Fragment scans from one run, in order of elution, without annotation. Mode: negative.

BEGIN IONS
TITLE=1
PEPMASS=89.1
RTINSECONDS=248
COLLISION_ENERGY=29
87.7 8
88.7 100
END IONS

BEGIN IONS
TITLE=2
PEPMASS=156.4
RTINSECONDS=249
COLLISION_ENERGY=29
155.1 8
156.1 100
END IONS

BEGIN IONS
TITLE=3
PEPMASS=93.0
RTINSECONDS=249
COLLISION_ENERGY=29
58.9 1
90.1 1
92.8 100
END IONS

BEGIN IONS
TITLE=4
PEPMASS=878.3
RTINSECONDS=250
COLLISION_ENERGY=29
266.8 16
439.2 12
464.4 22
481.5 13
517.5 11
550.5 25
560.5 17
607.8 14
722.6 43
751.3 23
755.4 14
764.7 20
815.7 70
816.5 12
833.5 48
834.3 56
847.3 11
852.9 33
859.2 12
860.4 41
868.5 100
869.9 20
END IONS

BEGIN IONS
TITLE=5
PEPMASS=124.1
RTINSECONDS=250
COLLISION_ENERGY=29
60.6 6
61.8 66
68.8 6
79.7 58
80.8 2
90.7 7
91.6 6
92.7 4
96.6 4
103.9 21
104.7 34
105.9 9
107.8 3
123.8 100
END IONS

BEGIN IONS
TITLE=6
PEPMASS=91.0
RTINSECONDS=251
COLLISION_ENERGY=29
89.9 16
90.8 100
END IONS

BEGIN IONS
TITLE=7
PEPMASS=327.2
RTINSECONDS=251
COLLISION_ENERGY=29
155.0 8
165.0 4
171.0 99
172.2 7
185.1 4
193.0 4
197.1 4
201.1 11
209.1 16
211.0 42
221.0 14
227.1 5
229.1 96
230.2 10
239.0 23
247.2 9
273.2 9
291.2 100
292.2 16
307.3 4
309.3 43
310.3 8
END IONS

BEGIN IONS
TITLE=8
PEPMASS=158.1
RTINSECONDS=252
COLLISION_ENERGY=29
157.1 12
158.1 100
END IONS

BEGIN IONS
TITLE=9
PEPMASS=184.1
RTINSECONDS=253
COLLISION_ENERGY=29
68.8 13
88.7 100
90.8 19
91.8 13
92.8 18
114.9 12
119.8 11
120.9 28
122.7 21
123.9 27
132.9 14
138.8 59
139.8 22
141.0 55
145.8 23
147.1 16
154.9 36
164.2 24
164.9 79
166.0 91
167.1 13
170.8 30
END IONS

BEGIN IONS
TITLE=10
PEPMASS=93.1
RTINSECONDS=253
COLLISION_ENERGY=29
60.0 24
61.0 100
61.9 6
72.9 21
END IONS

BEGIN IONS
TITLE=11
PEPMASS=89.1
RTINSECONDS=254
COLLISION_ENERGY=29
87.9 8
88.8 100
END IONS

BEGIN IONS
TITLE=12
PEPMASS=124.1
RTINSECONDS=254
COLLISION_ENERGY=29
59.7 13
61.7 100
78.6 5
79.6 92
90.7 14
92.0 9
92.8 6
94.9 3
96.9 9
103.7 13
104.9 28
123.8 82
END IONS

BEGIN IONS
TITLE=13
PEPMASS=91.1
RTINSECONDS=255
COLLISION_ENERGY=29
89.9 12
90.8 100
END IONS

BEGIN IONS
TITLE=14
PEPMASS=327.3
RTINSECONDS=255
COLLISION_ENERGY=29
155.1 5
171.0 100
172.1 6
183.1 14
201.1 11
209.0 6
211.0 24
213.1 6
221.0 12
228.6 5
229.2 37
230.3 5
239.1 16
241.1 6
247.2 5
269.2 8
273.2 8
291.2 84
292.4 13
308.6 17
309.2 59
310.3 8
END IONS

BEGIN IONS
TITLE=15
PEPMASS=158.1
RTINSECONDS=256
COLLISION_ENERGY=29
157.0 16
158.0 100
END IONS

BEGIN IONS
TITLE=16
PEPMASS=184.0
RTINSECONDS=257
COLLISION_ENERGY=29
68.8 26
88.7 100
89.8 22
91.6 26
92.8 16
115.9 21
119.8 16
120.8 26
121.8 19
123.9 30
132.6 17
138.9 51
139.8 35
141.0 31
145.0 16
146.0 30
146.9 18
154.9 25
164.0 16
164.8 82
165.9 88
170.9 18
END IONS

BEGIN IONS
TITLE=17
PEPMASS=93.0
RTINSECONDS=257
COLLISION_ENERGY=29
65.0 1
71.9 1
92.8 100
END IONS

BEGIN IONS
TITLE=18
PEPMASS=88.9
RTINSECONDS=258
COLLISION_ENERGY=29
87.7 11
88.7 100
END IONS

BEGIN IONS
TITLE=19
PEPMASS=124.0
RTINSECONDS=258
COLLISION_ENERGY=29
59.9 8
61.8 100
79.6 85
90.7 7
91.9 14
93.1 6
96.8 6
103.8 16
104.9 27
105.9 3
108.0 3
123.8 88
END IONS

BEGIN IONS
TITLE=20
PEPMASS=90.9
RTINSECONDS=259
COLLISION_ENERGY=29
89.9 17
90.9 100
END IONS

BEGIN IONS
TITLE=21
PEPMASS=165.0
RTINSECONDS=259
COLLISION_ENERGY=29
60.8 12
73.8 24
74.9 19
83.9 11
86.8 18
92.7 33
100.9 28
102.0 18
102.8 15
118.5 11
120.8 52
131.8 17
133.0 45
133.9 14
136.0 21
136.7 100
146.3 15
147.0 66
147.9 11
148.9 81
149.9 19
165.0 41
END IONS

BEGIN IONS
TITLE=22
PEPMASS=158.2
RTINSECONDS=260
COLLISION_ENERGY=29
157.1 21
158.1 100
END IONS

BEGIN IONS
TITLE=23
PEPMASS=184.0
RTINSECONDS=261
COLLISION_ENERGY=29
68.8 26
88.8 95
89.7 11
91.8 16
119.8 18
120.9 24
122.8 11
123.8 31
138.9 48
139.9 55
140.8 35
145.1 14
146.0 31
147.0 18
150.9 15
153.8 20
155.0 26
163.7 15
164.9 84
165.9 100
167.0 13
171.0 38
END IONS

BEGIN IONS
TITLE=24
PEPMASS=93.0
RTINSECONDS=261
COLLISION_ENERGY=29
73.9 1
92.8 100
END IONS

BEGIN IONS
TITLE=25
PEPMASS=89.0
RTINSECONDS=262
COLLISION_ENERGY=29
87.9 14
88.8 100
END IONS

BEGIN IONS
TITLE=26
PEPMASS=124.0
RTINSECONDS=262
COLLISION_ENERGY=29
59.7 9
61.6 100
78.9 14
79.8 54
82.9 3
90.8 8
91.9 6
96.0 2
102.8 3
103.8 12
104.8 26
105.9 5
123.9 92
END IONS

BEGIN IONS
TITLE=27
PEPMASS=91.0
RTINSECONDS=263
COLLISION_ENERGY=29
71.0 1
71.9 1
73.0 1
90.7 100
END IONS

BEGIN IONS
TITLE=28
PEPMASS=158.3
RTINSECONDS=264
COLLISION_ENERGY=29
112.9 1
114.9 1
158.0 100
END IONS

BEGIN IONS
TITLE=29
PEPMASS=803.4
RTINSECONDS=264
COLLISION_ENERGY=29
727.3 2
771.4 100
772.4 19
END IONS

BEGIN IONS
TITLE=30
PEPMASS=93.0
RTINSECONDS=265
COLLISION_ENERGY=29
59.9 1
72.9 1
92.8 100
END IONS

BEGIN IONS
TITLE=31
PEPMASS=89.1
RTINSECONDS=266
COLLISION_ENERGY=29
70.9 1
88.7 100
END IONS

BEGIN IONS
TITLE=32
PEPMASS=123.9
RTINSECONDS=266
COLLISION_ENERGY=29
59.9 4
61.7 100
79.7 65
90.7 12
91.7 6
92.8 7
97.0 3
103.7 11
104.9 20
105.9 4
107.8 4
123.9 97
END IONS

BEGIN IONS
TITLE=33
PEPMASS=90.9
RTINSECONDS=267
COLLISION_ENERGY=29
61.0 1
70.9 1
71.9 1
88.9 1
90.8 100
END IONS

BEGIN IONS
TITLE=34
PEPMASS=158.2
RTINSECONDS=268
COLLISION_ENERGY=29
111.9 1
114.9 1
158.1 100
END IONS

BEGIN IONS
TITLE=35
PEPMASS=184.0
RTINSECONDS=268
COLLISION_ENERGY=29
68.9 13
88.8 93
89.8 12
90.7 12
91.7 16
92.8 12
115.1 10
119.9 13
120.9 18
124.0 11
133.0 23
138.9 37
139.8 19
140.9 19
145.0 13
145.9 27
147.0 23
153.8 10
154.8 30
164.9 100
166.0 57
170.8 16
END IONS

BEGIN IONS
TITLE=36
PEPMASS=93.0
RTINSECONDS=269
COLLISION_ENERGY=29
72.0 1
72.9 1
89.9 1
92.7 100
END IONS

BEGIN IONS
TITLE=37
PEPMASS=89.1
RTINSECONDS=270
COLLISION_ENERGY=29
60.9 1
74.9 1
88.8 100
END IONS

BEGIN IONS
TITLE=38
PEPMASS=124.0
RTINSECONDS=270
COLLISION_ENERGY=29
59.7 4
61.7 100
79.6 81
90.8 11
91.8 10
92.9 11
94.8 2
103.8 16
104.9 25
106.0 8
123.8 75
END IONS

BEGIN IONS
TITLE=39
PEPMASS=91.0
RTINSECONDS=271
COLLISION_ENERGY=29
72.0 1
72.9 1
88.1 1
90.8 100
END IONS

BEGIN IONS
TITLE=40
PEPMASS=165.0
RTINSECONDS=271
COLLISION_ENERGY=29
59.8 9
60.8 15
73.9 24
74.9 26
75.9 14
86.8 16
92.8 33
99.8 12
100.8 35
101.9 21
102.9 9
121.0 38
122.0 9
131.7 15
132.9 52
134.0 15
135.0 11
135.9 26
136.9 100
147.0 63
148.8 71
164.9 47
END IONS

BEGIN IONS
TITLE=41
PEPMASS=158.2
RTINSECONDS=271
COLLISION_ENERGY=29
111.9 1
113.0 1
114.9 1
158.1 100
END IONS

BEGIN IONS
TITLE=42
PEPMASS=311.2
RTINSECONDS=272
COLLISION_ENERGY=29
267.2 83
268.3 15
293.1 100
294.2 18
END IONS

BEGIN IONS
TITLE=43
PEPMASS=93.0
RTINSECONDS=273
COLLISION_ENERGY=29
61.0 1
72.9 1
73.9 1
92.7 100
END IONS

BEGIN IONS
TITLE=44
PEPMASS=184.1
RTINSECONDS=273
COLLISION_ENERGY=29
68.8 14
88.9 100
89.8 20
90.9 10
91.9 14
92.7 15
114.6 19
115.9 13
120.8 35
123.1 14
123.9 21
132.9 18
138.9 56
139.8 18
141.1 30
145.9 22
146.9 34
147.9 12
154.9 31
164.9 78
166.0 92
170.9 16
END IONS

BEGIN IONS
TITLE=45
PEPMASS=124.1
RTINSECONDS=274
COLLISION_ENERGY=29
59.3 3
60.0 4
61.7 100
79.6 66
80.8 3
90.6 13
91.8 11
92.6 3
94.7 3
103.8 7
104.9 20
105.9 6
123.8 81
END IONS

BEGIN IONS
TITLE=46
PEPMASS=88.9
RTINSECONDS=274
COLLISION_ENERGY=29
87.8 14
88.9 100
END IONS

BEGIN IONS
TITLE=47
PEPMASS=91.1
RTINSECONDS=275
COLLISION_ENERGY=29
59.0 1
59.9 1
90.8 100
END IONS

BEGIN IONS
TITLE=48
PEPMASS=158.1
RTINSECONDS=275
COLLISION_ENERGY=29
112.0 1
112.8 1
139.1 1
142.9 1
158.1 100
END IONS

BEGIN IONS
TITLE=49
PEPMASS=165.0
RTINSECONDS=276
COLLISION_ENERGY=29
59.7 11
60.7 13
73.8 43
74.7 30
75.8 8
86.8 19
92.8 28
99.9 9
100.8 26
101.8 34
102.9 8
120.9 48
132.1 12
132.8 36
135.8 30
136.9 100
145.9 9
146.9 57
148.0 13
148.9 77
149.9 10
164.8 37
END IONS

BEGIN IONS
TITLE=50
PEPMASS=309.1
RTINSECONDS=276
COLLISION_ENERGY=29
171.0 8
291.2 100
END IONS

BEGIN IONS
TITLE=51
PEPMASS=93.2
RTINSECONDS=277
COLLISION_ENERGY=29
61.9 1
73.9 1
74.9 1
92.8 100
END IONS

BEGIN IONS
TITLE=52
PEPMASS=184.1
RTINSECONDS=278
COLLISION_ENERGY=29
68.7 17
88.7 71
89.9 15
90.8 12
92.9 13
115.8 10
119.8 18
120.9 33
123.0 13
124.0 13
132.9 15
139.0 43
140.0 16
140.9 40
146.0 25
146.9 18
153.9 11
154.9 18
164.1 17
164.8 48
165.9 100
170.9 24
END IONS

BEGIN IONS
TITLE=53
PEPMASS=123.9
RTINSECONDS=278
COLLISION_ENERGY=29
59.9 7
61.1 10
61.7 100
79.6 53
90.8 14
91.9 8
92.6 8
103.9 11
105.0 19
106.1 3
123.8 82
END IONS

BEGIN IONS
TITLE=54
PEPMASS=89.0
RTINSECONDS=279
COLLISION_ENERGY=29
87.7 9
88.8 100
END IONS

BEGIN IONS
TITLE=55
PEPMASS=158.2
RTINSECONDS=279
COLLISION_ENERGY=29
111.9 1
112.9 1
114.9 1
158.1 100
END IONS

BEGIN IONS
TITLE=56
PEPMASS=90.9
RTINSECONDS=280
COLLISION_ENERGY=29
58.9 1
90.8 100
END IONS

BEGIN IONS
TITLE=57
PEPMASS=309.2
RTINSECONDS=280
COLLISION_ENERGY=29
211.0 10
291.1 100
292.2 4
END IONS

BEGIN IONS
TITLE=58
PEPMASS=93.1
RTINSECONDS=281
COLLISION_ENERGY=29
63.9 1
92.8 100
END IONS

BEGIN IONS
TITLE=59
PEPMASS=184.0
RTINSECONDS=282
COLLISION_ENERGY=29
68.8 15
88.8 100
89.9 13
91.1 13
102.9 12
115.9 16
120.1 16
121.3 23
123.0 11
124.0 20
132.1 13
132.9 30
138.8 55
139.9 21
140.9 12
146.0 34
147.0 31
154.5 20
156.1 12
165.0 81
166.1 78
170.7 14
END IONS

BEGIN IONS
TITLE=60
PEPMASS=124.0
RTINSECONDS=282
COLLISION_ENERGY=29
59.7 7
60.8 5
61.7 100
79.1 20
79.8 46
90.7 15
91.8 9
92.8 10
96.8 4
103.9 7
104.8 36
123.8 97
END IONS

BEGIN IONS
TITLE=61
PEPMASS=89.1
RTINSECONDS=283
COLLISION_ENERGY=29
87.7 7
88.8 100
END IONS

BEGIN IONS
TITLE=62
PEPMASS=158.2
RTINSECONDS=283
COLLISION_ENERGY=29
112.9 1
114.7 1
128.9 1
139.0 1
158.1 100
END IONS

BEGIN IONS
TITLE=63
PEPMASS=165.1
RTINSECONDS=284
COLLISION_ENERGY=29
60.8 19
73.8 30
74.9 31
75.9 13
87.0 16
92.9 33
100.8 32
101.9 19
102.9 16
117.9 15
119.0 17
119.8 10
120.9 42
133.0 60
134.0 25
136.0 37
137.0 100
137.9 15
146.8 55
149.0 83
149.9 13
165.0 44
END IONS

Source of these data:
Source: Nicotiana tabacum
Preparation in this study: Lyophilized leaf (6 mg) extracted in methanol with recovery standards on a MicroLab STAR system; split for LC and GC. LC-MS on Thermo LTQ in positive and negative ion modes.
This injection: material: leaf; strain: White Burley; method: LC-MS negative ion mode, Thermo LTQ
Data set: M-CMV infected Nicotiana tabacum
